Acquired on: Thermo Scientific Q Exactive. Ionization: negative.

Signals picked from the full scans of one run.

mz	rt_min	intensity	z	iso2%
123.902	1.98	4.8e5	-	-
217.003	2.03	6.6e5	-	-
231.077	2.06	4.3e5	1	-
157.908	2.06	4.0e5	1	21
182.930	2.07	3.9e5	-	-
155.911	2.09	5.3e5	1	-
174.964	2.12	5.0e5	1	-
70.946	2.45	1.0e6	-	-
140.976	2.46	1.1e6	-	-
142.973	2.46	1.1e6	-	-
195.976	2.46	9.2e5	-	-
72.943	2.46	8.2e5	-	-
193.979	2.46	7.2e5	-	-
197.973	2.46	4.5e5	-	-
87.973	2.47	4.1e5	-	-
144.970	2.47	3.7e5	-	-
92.928	2.50	1.8e6	-	-
94.925	2.52	1.3e6	-	-
100.023	2.56	6.8e5	1	-
116.973	2.57	1.2e6	1	34
144.012	2.57	6.1e5	1	-
174.964	2.57	5.5e5	1	36
198.954	2.58	6.7e5	-	-
124.991	2.59	9.4e5	1	5
216.981	2.59	4.2e5	1	-
164.839	2.60	4.2e5	-	-
132.013	2.61	7.8e5	1	5
182.930	2.62	2.9e6	1	46
155.911	2.62	1.4e6	1	80
189.040	2.62	6.5e5	1	-
226.012	2.62	6.1e5	-	-
168.066	2.62	5.5e5	-	-
134.895	2.63	5.2e6	-	-
142.998	2.63	3.0e6	1	1
226.996	2.63	2.5e6	1	31
208.986	2.63	2.0e6	1	32
209.949	2.63	1.9e6	1	14
160.842	2.63	1.8e6	1	108
136.892	2.63	1.6e6	-	-
254.080	2.63	7.5e5	1	33
96.970	2.63	6.9e5	-	-
135.895	2.63	6.0e5	1	31
164.836	2.63	6.0e5	-	-
173.009	2.63	5.7e5	1	-
219.107	2.63	5.3e5	1	-
167.837	2.63	4.1e5	-	-
195.811	2.64	4.5e6	-	-
153.869	2.64	8.1e5	-	-
201.802	2.64	5.8e5	-	-
155.866	2.64	4.9e5	-	-
197.808	2.65	5.6e6	1	47
89.024	2.84	6.0e6	1	2
92.034	2.84	1.5e6	-	-
103.040	2.84	9.3e5	-	-
134.865	2.85	8.5e5	-	-
136.863	2.85	3.9e5	-	-
217.003	2.86	1.0e6	1	-
132.868	2.87	1.5e6	-	-
105.017	2.90	7.3e5	-	-
104.021	2.90	3.6e5	-	-
201.025	2.91	4.8e5	1	14
142.020	2.93	1.0e6	-	-
156.991	2.93	6.0e5	-	-
189.040	2.93	5.4e5	-	-
164.072	2.96	1.4e7	1	-
218.103	2.96	1.1e7	1	1
203.083	2.96	2.3e6	1	-
281.099	2.96	9.4e5	1	-
147.045	2.96	5.3e5	1	-
126.905	2.96	4.5e5	-	-
246.075	2.96	4.1e5	1	-
254.981	2.98	4.6e6	1	4
119.035	3.00	5.7e5	1	-
146.966	3.03	1.0e6	-	-
112.986	3.09	1.1e6	-	-
160.061	3.09	5.2e5	1	-
130.051	3.09	4.5e5	1	-
79.957	3.11	4.3e5	-	-
128.035	3.15	2.8e6	1	16
146.046	3.15	7.2e5	1	-
187.072	3.15	5.6e5	1	-
125.899	3.15	5.2e5	-	-
237.091	3.16	1.3e7	1	5
79.957	3.16	7.5e5	-	-
187.097	3.16	5.8e5	1	-
125.011	3.16	5.4e5	-	-
362.106	3.16	4.0e5	1	8
216.099	3.16	3.9e5	-	-
305.045	3.16	3.9e5	1	-
124.007	3.17	2.5e7	1	4
165.019	3.17	3.4e6	1	3
271.004	3.17	4.2e5	-	-
135.030	3.17	3.6e5	-	-
159.030	3.18	1.4e6	1	-
115.004	3.18	1.1e6	1	-
119.976	3.19	1.0e6	-	-
129.019	3.21	1.2e6	1	-
85.029	3.21	4.0e5	-	-
134.895	3.21	3.8e5	-	-
224.023	3.23	5.0e6	1	4
